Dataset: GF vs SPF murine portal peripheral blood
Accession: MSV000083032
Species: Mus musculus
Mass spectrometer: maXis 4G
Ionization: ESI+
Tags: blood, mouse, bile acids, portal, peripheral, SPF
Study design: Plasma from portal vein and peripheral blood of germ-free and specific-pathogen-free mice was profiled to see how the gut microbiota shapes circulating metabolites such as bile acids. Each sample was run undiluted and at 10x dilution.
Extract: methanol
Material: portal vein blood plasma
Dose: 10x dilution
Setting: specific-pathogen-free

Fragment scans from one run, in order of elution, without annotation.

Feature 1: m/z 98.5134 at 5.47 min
(96.0114 1000)
(93.8888 53)
(93.0362 123)
(87.0054 974)
(81.9602 136)
(81.9400 127)
(78.0035 193)
(77.0062 123)

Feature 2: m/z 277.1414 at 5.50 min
(277.1426 1000)
(261.1414 72)
(254.0625 65)
(253.0754 75)
(238.0400 104)
(198.0252 65)
(177.9329 65)
(133.0349 71)
(128.0970 61)
(112.9440 77)

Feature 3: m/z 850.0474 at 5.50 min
(850.0469 188)
(808.9991 200)
(807.9957 1000)
(778.1076 55)
(733.2623 62)
(563.9683 59)
(514.0508 60)
(319.9352 69)
(245.9335 101)
(89.0607 86)

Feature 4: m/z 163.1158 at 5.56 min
(149.0668 1000)
(137.0549 659)
(136.0493 195)
(133.0369 184)
(128.0541 272)
(116.9688 176)
(109.9595 161)
(104.0154 165)
(103.0789 211)
(98.0145 176)

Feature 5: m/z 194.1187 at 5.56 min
(194.1220 875)
(171.9595 308)
(169.9613 569)
(153.9528 142)
(152.9518 234)
(151.9510 1000)
(135.0464 357)
(125.9722 137)
(109.9605 417)
(107.9646 306)

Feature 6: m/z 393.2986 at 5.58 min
(393.2964 1000)
(357.1083 90)
(314.0923 114)
(208.0443 101)
(201.0023 86)
(197.9338 99)
(184.9885 114)
(166.9792 178)
(123.9955 99)
(84.9604 122)

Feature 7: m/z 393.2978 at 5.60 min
(393.2971 1000)
(343.8103 77)
(277.8490 93)
(254.0515 138)
(220.0068 112)
(186.9892 113)
(184.9896 123)
(182.9408 70)
(181.0575 70)
(131.0023 105)

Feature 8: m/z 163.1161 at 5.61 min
(160.0740 792)
(158.0726 214)
(151.0654 208)
(149.0652 1000)
(142.0569 229)
(138.0503 234)
(137.0587 880)
(105.0351 260)
(101.0349 208)
(86.0083 255)

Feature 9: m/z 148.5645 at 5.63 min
(146.9828 304)
(144.9964 160)
(139.0074 152)
(131.9276 169)
(123.9652 190)
(117.0893 194)
(112.9896 160)
(106.9492 169)
(105.9997 143)
(105.9626 1000)

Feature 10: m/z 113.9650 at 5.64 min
(113.9638 1000)
(108.9600 180)
(101.0062 262)
(100.9444 224)
(100.0082 425)
(92.0015 112)
(91.0023 950)
(90.9493 950)
(87.0051 116)
(81.9971 233)

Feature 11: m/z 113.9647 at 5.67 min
(113.9647 627)
(101.0058 275)
(100.0070 473)
(92.0002 248)
(91.0021 1000)
(90.9493 337)
(90.0014 100)
(86.9990 94)
(82.9951 152)
(80.9971 86)

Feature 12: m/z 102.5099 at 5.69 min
(100.0058 52)
(97.0313 444)
(92.0324 48)
(90.9478 32)
(88.0245 1000)
(79.0527 30)
(79.0188 460)

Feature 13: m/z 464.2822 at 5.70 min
(464.2815 1000)
(339.2751 194)
(281.0481 85)
(215.1806 192)
(208.0644 123)
(201.1630 197)
(189.1737 92)
(161.1357 82)
(148.1238 99)
(126.0205 177)

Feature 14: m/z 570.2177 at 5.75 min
(570.2164 1000)
(552.2054 179)
(535.2042 105)
(534.1977 283)
(518.1857 122)
(517.1882 167)
(516.1852 726)
(515.1841 100)
(514.1756 169)
(354.0476 116)

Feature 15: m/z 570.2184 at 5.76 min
(570.2202 1000)
(554.2427 212)
(552.2148 214)
(534.1959 282)
(526.5034 278)
(516.1853 695)
(515.1809 205)
(498.1747 183)
(373.2719 214)
(355.2594 245)

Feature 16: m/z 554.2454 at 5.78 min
(554.2480 1000)
(538.2736 38)
(537.2499 34)
(536.2368 124)
(519.2335 42)
(518.2297 157)
(501.2119 50)
(500.2112 179)
(274.0371 49)
(131.0012 56)

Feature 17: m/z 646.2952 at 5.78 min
(644.0057 373)
(572.2637 237)
(556.2458 94)
(555.7390 86)
(555.2469 305)
(554.2458 1000)
(536.2504 112)
(519.2267 115)
(501.2112 105)
(500.2141 238)

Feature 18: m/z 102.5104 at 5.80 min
(100.8726 143)
(100.0117 119)
(97.0301 927)
(91.0010 105)
(88.0249 1000)
(81.9976 90)
(79.0204 993)
(75.0110 90)

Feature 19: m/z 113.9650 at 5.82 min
(113.9647 611)
(108.9622 119)
(101.0065 420)
(100.0071 509)
(92.0003 753)
(91.0021 1000)
(90.9476 161)
(86.0133 91)
(82.9963 208)
(81.9961 124)

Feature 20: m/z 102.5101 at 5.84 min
(100.0321 67)
(100.0061 45)
(97.0290 546)
(91.0215 30)
(91.0032 126)
(88.0241 994)
(79.0191 1000)
(75.0136 40)

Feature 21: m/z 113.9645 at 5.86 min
(113.9663 730)
(101.0048 401)
(100.0070 537)
(97.0306 143)
(95.0082 143)
(92.0006 407)
(91.0030 1000)
(90.9478 245)
(82.9958 174)
(81.9975 152)

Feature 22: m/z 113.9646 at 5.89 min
(113.9657 1000)
(101.0060 195)
(100.9488 210)
(100.0069 412)
(97.9727 104)
(93.0215 89)
(92.0025 306)
(91.0015 523)
(84.0441 116)
(84.0140 84)

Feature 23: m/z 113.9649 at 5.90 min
(113.9661 862)
(108.9625 128)
(101.0057 156)
(100.9428 194)
(100.0074 1000)
(92.0021 819)
(91.0024 900)
(90.9485 110)
(82.9952 309)
(81.9924 112)

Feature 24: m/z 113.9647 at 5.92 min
(113.9649 1000)
(104.0084 258)
(103.0114 80)
(100.0035 105)
(93.0207 96)
(92.0007 437)
(91.0023 472)
(90.9496 154)
(86.0717 80)
(81.9987 319)

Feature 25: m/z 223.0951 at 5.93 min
(223.0956 1000)
(219.0367 139)
(201.0099 379)
(182.9534 404)
(168.9735 126)
(158.9680 168)
(141.9599 470)
(141.9193 277)
(139.9269 181)
(97.9699 139)

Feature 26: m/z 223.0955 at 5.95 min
(223.0971 1000)
(219.0290 182)
(211.0366 144)
(200.9751 286)
(188.9628 156)
(182.9522 702)
(164.9880 158)
(159.9691 354)
(141.9604 402)
(105.0325 154)

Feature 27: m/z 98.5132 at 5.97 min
(96.0107 614)
(90.9484 53)
(90.0079 120)
(88.0218 85)
(88.0055 58)
(87.0055 1000)
(83.0028 81)
(78.0015 90)

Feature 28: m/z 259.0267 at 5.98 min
(248.0100 173)
(223.0474 712)
(200.1973 141)
(184.9871 301)
(167.0249 271)
(166.9803 258)
(157.1196 173)
(149.0143 225)
(131.0028 1000)
(83.0891 147)

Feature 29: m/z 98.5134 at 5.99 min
(96.0107 811)
(95.9668 119)
(87.0314 131)
(87.0040 1000)
(86.9493 142)
(80.9765 87)
(79.0026 131)
(78.0014 387)

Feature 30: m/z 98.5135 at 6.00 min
(96.0114 589)
(95.0131 81)
(87.0527 34)
(87.0061 1000)
(86.0069 79)
